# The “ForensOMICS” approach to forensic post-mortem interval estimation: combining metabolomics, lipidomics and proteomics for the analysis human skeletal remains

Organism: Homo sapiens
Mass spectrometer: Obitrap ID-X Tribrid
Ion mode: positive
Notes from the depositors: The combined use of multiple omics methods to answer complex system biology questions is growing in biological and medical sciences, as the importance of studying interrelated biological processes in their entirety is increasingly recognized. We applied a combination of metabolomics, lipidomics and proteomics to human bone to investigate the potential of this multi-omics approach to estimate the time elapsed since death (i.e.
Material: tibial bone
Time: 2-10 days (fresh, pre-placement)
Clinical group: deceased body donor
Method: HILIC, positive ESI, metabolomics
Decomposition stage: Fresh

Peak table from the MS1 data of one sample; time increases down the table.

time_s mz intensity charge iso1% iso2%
142 568.062 8.4e4 - - -
142 313.237 7.4e4 - - -
142 132.102 6.4e4 - - -
142 445.288 6.1e4 - - -
142 398.363 6.1e4 - - -
143 295.126 1.6e5 - - -
143 295.163 9.4e4 - - -
143 273.180 9.3e4 - - -
143 273.144 3.0e5 - - -
143 514.010 1.7e5 - - -
143 472.983 1.4e5 - - -
143 128.070 9.4e4 - - -
143 559.389 8.5e4 - - -
143 255.134 8.2e4 - - -
143 234.112 7.6e4 - - -
143 582.402 7.5e4 - - -
143 597.413 6.2e4 - - -
143 271.165 6.0e4 - - -
144 214.252 2.0e5 - - -
144 282.074 1.8e5 - - -
144 559.138 1.3e5 - - -
144 174.148 9.6e4 - - -
144 725.835 9.5e4 - - -
144 611.753 6.2e4 3 64 -
144 208.133 6.4e4 - - -
145 250.143 3.1e5 1 14 -
145 372.347 2.5e5 1 22 -
145 270.169 1.6e5 - - -
145 293.147 6.5e4 - - -
145 171.112 6.3e4 - - -
146 173.460 3.4e5 - - -
146 753.847 2.7e5 3 123 -
146 570.145 2.1e5 - - -
146 215.978 1.6e5 - - -
146 226.143 1.4e5 - - -
146 493.650 1.3e5 - - -
146 328.222 8.6e4 - - -
146 393.210 7.8e4 - - -
146 797.997 7.4e4 - - -
146 394.229 7.3e4 - - -
146 596.377 7.1e4 - - -
146 290.044 6.3e4 - - -
146 577.867 6.1e4 - - -
146 965.715 6.1e4 - - -
146 372.249 6.0e4 - - -
146 622.395 5.8e4 - - -
146 581.151 1.3e5 - - -
146 569.894 1.3e5 2 70 -
146 298.139 7.5e4 - - -
146 467.300 5.9e4 - - -
147 552.351 1.1e5 - - -
147 134.060 7.3e4 - - -
147 729.828 2.5e5 3 134 -
147 768.523 2.0e5 3 109 -
147 591.907 1.4e5 - - -
147 229.154 1.2e5 - - -
147 580.900 1.1e5 2 106 -
147 538.010 9.8e4 - - -
147 354.238 8.0e4 - - -
148 170.117 4.1e5 - - -
148 210.110 2.2e5 - - -
148 283.174 1.5e5 - - -
148 319.164 9.7e4 - - -
148 508.659 7.8e4 - - -
148 419.315 6.8e4 - - -
148 537.535 6.5e4 - - -
148 367.269 6.2e4 - - -
148 133.085 6.2e4 - - -
148 188.128 6.0e4 - - -
148 340.196 1.7e5 - - -
148 364.186 1.6e5 - - -
148 783.198 1.6e5 3 110 -
148 744.503 1.6e5 3 113 -
148 592.158 1.5e5 - - -
148 271.128 1.5e5 - - -
148 608.384 1.3e5 1 30 -
148 759.179 1.2e5 3 141 -
148 346.258 1.1e5 - - -
148 753.972 9.9e4 - - -
148 568.477 8.9e4 - - -
148 404.218 8.8e4 - - -
148 370.197 8.2e4 - - -
148 137.070 7.9e4 - - -
148 489.314 7.6e4 - - -
148 775.985 7.5e4 - - -
148 293.110 7.5e4 - - -
148 562.886 6.7e4 - - -
148 552.131 6.3e4 - - -
148 142.122 5.9e4 - - -
149 209.138 2.3e5 - - -
149 563.137 1.1e5 - - -
149 574.144 7.4e4 - - -
150 721.505 1.1e5 - - -
150 368.242 9.5e4 - - -
150 603.415 8.7e4 - - -
150 581.702 8.6e4 - - -
150 798.208 8.4e4 3 92 -
150 812.550 7.7e4 3 96 -
150 301.125 6.9e4 - - -
150 584.899 6.6e4 - - -
151 182.092 9.1e4 - - -
151 328.196 1.2e5 - - -
151 665.920 1.0e5 2 52 -
151 333.253 7.9e4 - - -
151 788.865 6.5e4 - - -
152 535.399 4.0e5 2 63 -
152 491.373 2.0e5 2 82 -
152 513.888 2.0e5 - - -
152 483.376 1.8e5 - - -
152 949.721 1.5e5 - - -
152 771.050 1.3e5 - - -
152 281.147 1.3e5 - - -
152 638.972 1.2e5 - - -
152 905.694 1.2e5 - - -
152 526.430 1.2e5 - - -
152 744.582 1.1e5 - - -
152 482.404 1.0e5 - - -
152 596.508 9.5e4 - - -
152 722.509 8.6e4 - - -
152 469.360 8.3e4 2 55 -
152 479.283 8.2e4 - - -
152 500.379 7.7e4 - - -
152 690.995 7.5e4 - - -
152 612.503 7.4e4 - - -
152 664.456 6.8e4 - - -
152 859.101 6.2e4 - - -
152 646.969 6.0e4 - - -
152 367.209 2.8e5 - - -
152 319.226 1.7e5 - - -
152 372.223 1.6e5 - - -
152 416.249 1.5e5 - - -
152 457.302 1.3e5 - - -
152 279.132 8.9e4 - - -
152 525.324 7.9e4 - - -
152 108.055 7.7e4 - - -
152 503.311 7.1e4 - - -
152 815.076 6.0e4 - - -
153 238.164 2.0e5 - - -
153 460.275 1.0e5 - - -
153 635.090 8.9e4 - - -
153 504.301 6.7e4 - - -
154 400.305 7.9e4 - - -
155 116.052 2.7e5 - - -
155 738.095 1.1e5 - - -
155 298.201 8.3e4 - - -
155 312.201 6.2e4 - - -
155 416.300 3.3e5 - - -
155 304.299 2.6e5 - - -
155 253.164 2.3e5 - - -
155 374.290 2.2e5 - - -
155 356.181 1.9e5 - - -
155 920.686 1.9e5 - - -
155 443.286 1.6e5 - - -
155 298.222 1.6e5 - - -
155 486.328 1.6e5 - - -
155 212.128 1.4e5 - - -
155 708.510 1.3e5 - - -
155 298.185 1.2e5 - - -
155 414.284 1.1e5 - - -
155 817.642 1.1e5 - - -
155 373.208 1.0e5 - - -
155 342.212 9.9e4 - - -
155 240.159 9.3e4 - - -
155 332.330 8.1e4 - - -
156 503.012 3.5e5 - - -
156 257.149 3.1e5 - - -
156 309.205 2.9e5 - - -
156 269.149 2.8e5 - - -
156 197.092 2.6e5 - - -
156 245.149 2.6e5 - - -
156 312.155 2.5e5 - - -
156 430.265 2.1e5 - - -
156 231.097 1.9e5 - - -
156 291.195 1.8e5 - - -
156 474.290 1.8e5 - - -
156 362.253 1.6e5 - - -
156 401.276 1.5e5 - - -
156 383.229 1.5e5 - - -
156 276.155 1.2e5 - - -
156 344.217 1.2e5 - - -
156 302.206 1.2e5 - - -
156 444.281 9.9e4 - - -
156 189.123 8.7e4 - - -
156 168.101 8.6e4 - - -
156 347.242 8.3e4 - - -
156 256.154 6.4e4 - - -
156 330.202 4.1e5 - - -
156 232.027 4.0e5 - - -
156 333.205 3.9e5 - - -
156 317.210 3.7e5 - - -
156 239.138 3.6e5 - - -
156 335.221 3.6e5 - - -
156 311.221 3.4e5 - - -
156 331.197 2.9e5 - - -
156 232.154 2.8e5 - - -
156 369.226 2.8e5 1 36 -
156 123.044 2.6e5 - - -
156 500.307 2.6e5 - - -
156 268.128 2.6e5 - - -
156 300.155 2.6e5 - - -
